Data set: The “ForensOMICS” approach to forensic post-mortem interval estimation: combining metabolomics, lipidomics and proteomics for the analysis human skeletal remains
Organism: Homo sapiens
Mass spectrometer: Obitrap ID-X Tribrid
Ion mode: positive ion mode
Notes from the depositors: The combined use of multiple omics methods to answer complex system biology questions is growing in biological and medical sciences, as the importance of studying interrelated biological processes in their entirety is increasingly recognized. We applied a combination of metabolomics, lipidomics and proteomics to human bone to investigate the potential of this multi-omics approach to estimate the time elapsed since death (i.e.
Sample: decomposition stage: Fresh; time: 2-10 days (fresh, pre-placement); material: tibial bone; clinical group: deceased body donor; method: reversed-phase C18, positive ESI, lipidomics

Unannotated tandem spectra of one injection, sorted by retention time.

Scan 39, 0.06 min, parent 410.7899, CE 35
strong (>30%): 87.044 129.832 164.160 261.147

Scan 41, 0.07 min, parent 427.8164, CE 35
strong (>30%): 71.086 85.101 89.060 101.060 104.924 129.055 147.066 147.186 419.752

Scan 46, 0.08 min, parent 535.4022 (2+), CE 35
strong (>30%): 133.086 173.458 177.112
medium (5-30%): 103.439 112.884 118.200 121.558 126.722 132.601 141.016 154.726 157.060 165.216 172.341 188.308 252.945 279.390 282.955 314.740 414.675 471.127 636.389 642.550

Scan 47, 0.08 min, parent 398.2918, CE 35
strong (>30%): 67.923 77.063 127.854 300.836 318.846 346.274

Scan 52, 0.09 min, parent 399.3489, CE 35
strong (>30%): 64.961 116.054 129.055 147.968 300.835 318.846

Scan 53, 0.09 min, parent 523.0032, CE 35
strong (>30%): 89.060 96.885 123.087 123.924 140.999 253.049 347.869

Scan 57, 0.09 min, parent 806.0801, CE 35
strong (>30%): 89.060 108.942 113.972 127.891 133.086 143.846 224.255 256.716 331.837 431.316
medium (5-30%): 98.885

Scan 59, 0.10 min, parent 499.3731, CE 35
strong (>30%): 77.084 89.060 105.070 107.893 123.983 153.991 164.921 170.982 210.930 280.996 294.879 304.001 326.350 355.366 362.866 490.748

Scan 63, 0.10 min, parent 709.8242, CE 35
strong (>30%): 89.060 103.028 107.875 133.087 150.866 223.913 234.788 331.244 374.447 448.734 496.275 578.178 664.464 694.769
medium (5-30%): 97.017 145.896

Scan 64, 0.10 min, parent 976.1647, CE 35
strong (>30%): 97.093 98.053 102.864 104.009 104.952 108.964 226.939 253.804 364.837 652.094 866.957

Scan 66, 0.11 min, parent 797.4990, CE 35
strong (>30%): 89.060 89.923 100.925 104.892 115.100 138.046 142.157 154.831 189.235 219.967 381.744 467.292 530.801

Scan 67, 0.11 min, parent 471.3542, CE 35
strong (>30%): 71.085 86.066 89.060 96.868 106.940 253.808 319.316 392.447 433.087 437.538

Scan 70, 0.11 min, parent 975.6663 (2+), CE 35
strong (>30%): 173.461
medium (5-30%): 303.631 401.009
weak (<5%): 174.101

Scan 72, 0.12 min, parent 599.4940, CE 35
strong (>30%): 89.060 346.122 599.491
medium (5-30%): 87.044 147.875 357.836 381.725 443.871

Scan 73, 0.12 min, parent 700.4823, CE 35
strong (>30%): 89.060 133.087 680.051
medium (5-30%): 91.877 185.869 224.799 271.818 319.706

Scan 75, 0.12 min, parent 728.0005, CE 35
strong (>30%): 89.060 95.012 99.942 106.014 122.879 321.815 339.736 408.233 430.949 493.825 661.937

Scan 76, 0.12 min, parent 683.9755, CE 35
strong (>30%): 80.963 89.060 98.016 98.858 223.795 267.113 313.683 371.378 386.892

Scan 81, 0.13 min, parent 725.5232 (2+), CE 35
strong (>30%): 133.086 173.462
medium (5-30%): 131.071 134.090 135.074 144.573 161.533 173.357 177.113 201.820 221.138 237.256 243.152 359.992 516.661 577.307 703.399 1146.624

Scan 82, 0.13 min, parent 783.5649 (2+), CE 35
strong (>30%): 173.461
medium (5-30%): 133.086 144.856 155.729 173.597 182.787 186.777 214.569 228.750 259.449 269.043 274.215 319.374 325.374 474.812 1521.062

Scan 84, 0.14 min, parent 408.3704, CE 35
strong (>30%): 80.948 89.060 195.123 282.046

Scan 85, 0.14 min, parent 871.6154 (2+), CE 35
strong (>30%): 147.354 147.365 173.462
medium (5-30%): 147.336 147.345 147.374 147.384 158.901 188.602 197.148 225.514 323.801 572.026 1301.787 1411.501

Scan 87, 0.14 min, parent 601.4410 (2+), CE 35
strong (>30%): 133.086 173.462
medium (5-30%): 116.806 123.028 128.336 134.089 143.292 164.459 165.047 177.112 180.800 199.327 207.692 256.094 275.029 370.300 416.258 417.263 439.069 443.553 535.289 1140.853

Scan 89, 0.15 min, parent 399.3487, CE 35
strong (>30%): 70.009 78.106 84.073 129.055 220.113 300.835 318.846

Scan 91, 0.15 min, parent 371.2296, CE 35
strong (>30%): 89.060 96.918 101.060 128.916 129.055 133.086 147.065 185.102 187.177 202.833 225.998 268.264 294.985 307.109 357.879

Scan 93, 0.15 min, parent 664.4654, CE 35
strong (>30%): 664.469
medium (5-30%): 89.060 110.863 115.860 133.086 205.792 233.191 277.217 324.372 425.797 496.272 552.332 647.437

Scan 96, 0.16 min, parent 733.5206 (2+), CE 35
strong (>30%): 173.457
medium (5-30%): 131.748 151.188 151.717 160.500 172.851 173.466 262.904 280.219 332.998 437.281 693.820 980.979 1179.458 1271.178

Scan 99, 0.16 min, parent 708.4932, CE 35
strong (>30%): 495.272 551.336 607.397 663.460 708.500
medium (5-30%): 89.060 117.855 133.087 246.905 249.258 277.219 327.082 370.052 383.146 439.204 619.374

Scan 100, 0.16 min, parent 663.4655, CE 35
strong (>30%): 439.205 495.267 551.329 663.466
medium (5-30%): 195.071 213.980 327.079 383.142 430.874 485.473 525.681 607.392

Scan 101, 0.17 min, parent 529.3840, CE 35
strong (>30%): 76.941 89.060 177.112 191.241 210.196 229.049 289.293 443.795

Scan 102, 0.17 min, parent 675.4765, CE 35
strong (>30%): 89.060 135.886 157.878 177.112 291.315 329.201 457.262

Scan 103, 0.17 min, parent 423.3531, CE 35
strong (>30%): 72.931 89.060 96.992 150.158 195.123 249.867 317.089

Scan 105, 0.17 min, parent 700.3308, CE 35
strong (>30%): 82.911 85.102 89.060 109.908 133.087 167.030 195.161 305.042 380.896 418.882 513.359 601.357
medium (5-30%): 86.891 110.069 131.867 168.145 185.884

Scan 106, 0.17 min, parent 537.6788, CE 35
strong (>30%): 73.029 89.060 123.980 133.086 238.879 323.068 520.642 531.847

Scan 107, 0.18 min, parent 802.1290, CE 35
strong (>30%): 101.939 106.035 133.086 138.864 144.115 223.748 256.912 742.898 750.588

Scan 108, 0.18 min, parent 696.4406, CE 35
strong (>30%): 89.060 135.961 283.939 302.251 385.735 470.173 519.668 526.386 650.348 664.272

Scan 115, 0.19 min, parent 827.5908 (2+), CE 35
strong (>30%): 147.356 173.460
medium (5-30%): 138.262 147.335 147.345 147.366 147.375 148.946 159.111 165.763 195.484 210.020 215.183 238.178 250.984 252.797 333.060 360.649 493.556 499.697 530.192 541.371 551.866 587.456 822.961 914.083 1009.772

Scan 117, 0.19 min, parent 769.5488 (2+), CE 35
strong (>30%): 133.086 173.459 177.112 221.139 769.547
medium (5-30%): 131.070 134.089 150.405 156.456 161.117 176.256 186.166 199.126 206.275 207.639 232.653 251.343 281.142 281.919 341.344 385.368 397.244 460.981 519.314 571.462 635.229 659.939 729.833 761.040 816.066 1036.783 1092.681 1124.835 1210.636 1256.901 1301.944

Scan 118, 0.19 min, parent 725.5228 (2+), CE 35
strong (>30%): 133.086 173.455 173.465
medium (5-30%): 125.757 170.510 177.112 221.139 234.313 381.134 432.448 451.324 478.913 501.272 576.169 698.135 1126.658

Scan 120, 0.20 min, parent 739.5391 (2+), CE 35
strong (>30%): 173.461
medium (5-30%): 137.963 150.230 156.642 163.065 163.867 191.996 198.031 225.913 301.350 371.697 395.742 396.345 717.688 1121.007 1214.649 1295.813

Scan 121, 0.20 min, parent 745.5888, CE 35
strong (>30%): 85.931 89.060 96.104 148.010 159.904 398.844 441.037 446.521
